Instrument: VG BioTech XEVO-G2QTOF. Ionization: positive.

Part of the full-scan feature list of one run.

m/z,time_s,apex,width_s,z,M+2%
202.950,103,2.1e2,3,-,-
277.069,104,5.0e2,7,-,-
172.058,104,4.2e2,3,-,-
148.060,104,3.6e2,7,-,-
190.071,104,5.4e2,7,1,-
204.090,104,2.1e2,3,-,-
292.025,105,4.9e2,6,-,-
202.144,105,2.8e2,7,-,-
159.026,105,1.6e2,5,-,-
219.048,105,1.5e2,8,-,-
376.193,105,3.6e2,5,-,-
145.050,105,2.1e2,10,-,-
157.049,105,1.4e2,10,-,-
128.107,105,1.3e2,6,-,-
136.074,107,4.0e2,7,-,-
158.117,107,3.2e2,7,-,-
201.033,107,2.0e2,6,-,-
101.020,107,1.9e2,6,-,-
147.045,107,1.7e2,8,-,-
449.223,107,1.4e2,7,-,-
181.096,107,1.3e2,5,-,-
251.138,108,4.1e2,5,2,-
201.038,108,2.8e2,9,-,-
142.120,108,2.6e2,7,-,-
166.067,108,1.7e2,6,-,-
133.047,108,1.5e2,6,-,-
93.069,108,1.4e2,7,-,-
176.089,109,5.6e2,5,-,-
142.123,109,4.6e2,6,-,-
186.952,109,2.2e2,8,-,-
170.043,109,2.1e2,6,-,-
142.049,109,2.0e2,5,-,-
242.154,109,1.9e2,5,-,-
158.122,109,1.8e2,4,-,-
200.054,109,1.9e2,7,-,-
306.151,109,1.5e2,10,-,-
388.200,109,1.5e2,3,-,-
169.976,109,1.4e2,10,-,-
147.929,109,1.3e2,8,-,-
156.136,109,1.2e2,8,-,-
337.056,109,1.2e2,6,-,-
352.139,110,5.1e2,3,-,-
141.956,110,4.3e2,7,-,-
415.212,110,2.3e2,5,-,-
179.069,110,1.5e2,6,-,-
194.077,110,1.2e2,3,-,-
251.140,110,2.2e2,10,-,-
242.157,110,2.1e2,4,-,-
143.033,110,1.8e2,9,-,-
174.121,110,1.7e2,3,-,-
128.951,111,2.9e2,19,-,-
227.086,111,2.3e2,6,-,-
129.016,111,1.4e2,9,-,-
416.206,111,1.2e2,4,-,-
268.103,111,5.2e2,5,-,-
322.105,111,2.5e2,6,-,-
278.123,111,1.8e2,6,-,-
435.214,111,1.3e2,5,-,-
146.058,112,4.6e2,6,-,-
335.077,112,1.7e2,5,-,-
305.082,112,1.6e2,4,-,-
355.101,112,1.3e2,5,-,-
188.129,113,3.8e2,3,-,-
127.036,113,2.7e2,5,-,-
306.004,113,2.2e2,6,-,-
135.045,113,2.1e2,6,-,-
115.039,113,1.4e2,6,-,-
339.068,113,2.0e2,5,-,-
182.985,115,3.3e2,7,-,-
405.098,115,1.7e2,5,-,-
174.074,115,1.4e2,6,-,-
152.057,116,3.4e2,5,-,-
205.069,116,1.4e2,5,-,-
199.990,116,1.4e2,4,-,-
330.108,116,1.4e2,5,-,-
342.164,116,1.3e2,5,-,-
151.038,116,2.6e2,13,-,-
144.105,116,1.3e2,6,-,-
267.100,116,2.0e2,4,-,-
147.932,116,1.4e2,4,-,-
98.981,116,1.2e2,4,-,-
332.138,116,1.2e2,7,-,-
171.995,117,2.2e2,5,-,-
130.087,117,1.5e2,3,-,-
478.121,117,1.4e2,6,-,-
474.101,117,2.0e2,4,-,-
216.088,117,1.7e2,2,-,-
414.022,117,1.4e2,6,-,-
145.047,118,3.2e2,7,-,-
308.203,118,2.9e2,2,-,-
138.092,118,2.9e2,8,-,-
178.085,118,2.7e2,6,-,-
283.158,118,1.5e2,3,-,-
158.115,118,2.8e2,3,-,-
137.062,118,2.5e2,12,-,-
202.950,118,2.5e2,10,-,-
258.146,118,1.5e2,6,-,-
298.183,118,1.2e2,4,-,-
99.079,118,1.2e2,3,-,-
291.079,119,3.4e2,2,-,-
123.043,119,2.7e2,8,-,-
306.039,119,2.3e2,10,-,-
85.027,119,2.2e2,4,-,-
184.061,119,2.0e2,3,-,-
257.113,119,1.9e2,3,-,-
165.054,119,5.1e2,6,-,-
150.054,119,3.9e2,4,-,-
132.102,119,3.9e2,4,-,-
137.059,119,3.3e2,5,-,-
182.983,119,2.5e2,7,-,-
349.088,119,1.6e2,4,-,-
307.122,119,1.6e2,5,-,-
412.044,119,1.3e2,3,-,-
129.055,119,1.3e2,11,-,-
259.079,120,3.9e2,4,1,-
352.146,120,2.0e2,5,-,-
457.191,120,1.7e2,5,-,-
142.084,120,1.6e2,7,-,-
422.197,120,1.5e2,7,-,-
209.095,120,1.5e2,4,-,-
302.081,120,4.3e2,4,-,-
124.037,120,3.5e2,6,-,-
294.155,120,2.5e2,4,-,-
220.061,120,2.0e2,5,-,-
113.963,120,1.7e2,6,-,-
146.166,120,1.4e2,6,-,-
124.040,121,4.7e2,4,-,-
468.150,121,3.5e2,5,1,-
186.954,121,3.1e2,5,-,-
144.102,121,2.9e2,4,-,-
212.094,121,2.6e2,5,-,-
457.181,121,2.1e2,7,-,-
474.110,122,2.5e2,7,-,-
458.203,122,2.2e2,4,-,-
182.082,122,1.9e2,6,-,-
156.968,122,1.4e2,6,-,-
172.552,122,1.3e2,5,-,-
169.103,123,5.7e2,5,-,-
166.087,123,2.8e2,7,-,-
261.040,123,2.3e2,5,-,-
163.056,123,2.0e2,4,-,-
97.028,123,1.7e2,6,-,-
183.113,123,1.6e2,9,-,-
170.083,123,1.5e2,10,-,-
85.063,123,1.4e2,8,-,-
276.111,123,1.4e2,6,-,-
101.024,123,1.2e2,5,-,-
85.028,124,5.0e2,4,-,-
172.060,124,2.9e2,5,-,-
291.088,124,2.6e2,5,-,-
480.240,124,2.5e2,5,-,-
188.092,124,2.5e2,9,-,-
433.220,124,2.3e2,5,-,-
305.079,124,2.2e2,4,-,-
225.085,124,1.3e2,6,-,-
361.184,124,4.4e2,7,-,-
233.981,124,4.4e2,5,-,-
216.086,124,3.1e2,6,-,-
249.127,124,2.0e2,4,-,-
339.073,124,1.8e2,3,-,-
353.134,124,1.7e2,7,-,-
401.153,124,1.3e2,2,-,-
233.986,125,4.4e2,6,-,-
240.162,125,3.2e2,7,-,-
310.183,125,3.0e2,5,-,-
172.581,125,2.7e2,7,-,-
160.097,125,2.2e2,3,-,-
158.087,125,1.9e2,6,-,-
365.146,125,1.7e2,7,-,-
239.177,125,1.4e2,2,-,-
190.145,125,1.4e2,5,-,-
113.058,125,1.3e2,5,-,-
321.051,125,1.2e2,7,-,-
153.054,125,4.6e2,7,-,-
213.075,125,2.6e2,7,-,-
197.058,125,2.5e2,3,-,-
478.128,125,2.2e2,4,-,-
209.082,125,1.9e2,7,-,-
181.091,125,1.8e2,10,-,-
281.111,126,2.9e2,5,-,-
309.199,126,2.9e2,3,-,-
153.056,126,2.4e2,6,-,-
310.177,126,2.2e2,7,-,-
476.117,126,5.5e2,3,-,-
141.052,126,1.5e2,4,-,-
182.120,127,4.6e2,2,-,-
352.235,127,4.1e2,4,-,-
209.045,127,3.6e2,4,-,-
190.046,127,3.1e2,3,-,-
190.104,127,2.8e2,3,-,-
135.065,127,2.1e2,2,-,-
180.103,127,1.7e2,4,-,-
197.061,127,1.6e2,4,-,-
139.037,127,5.4e2,10,-,-
390.133,127,2.1e2,6,-,-
195.069,127,1.8e2,7,-,-
197.084,127,1.3e2,3,-,-
131.070,127,1.2e2,10,-,-
181.064,128,3.8e2,3,-,-
225.090,128,3.3e2,3,-,-
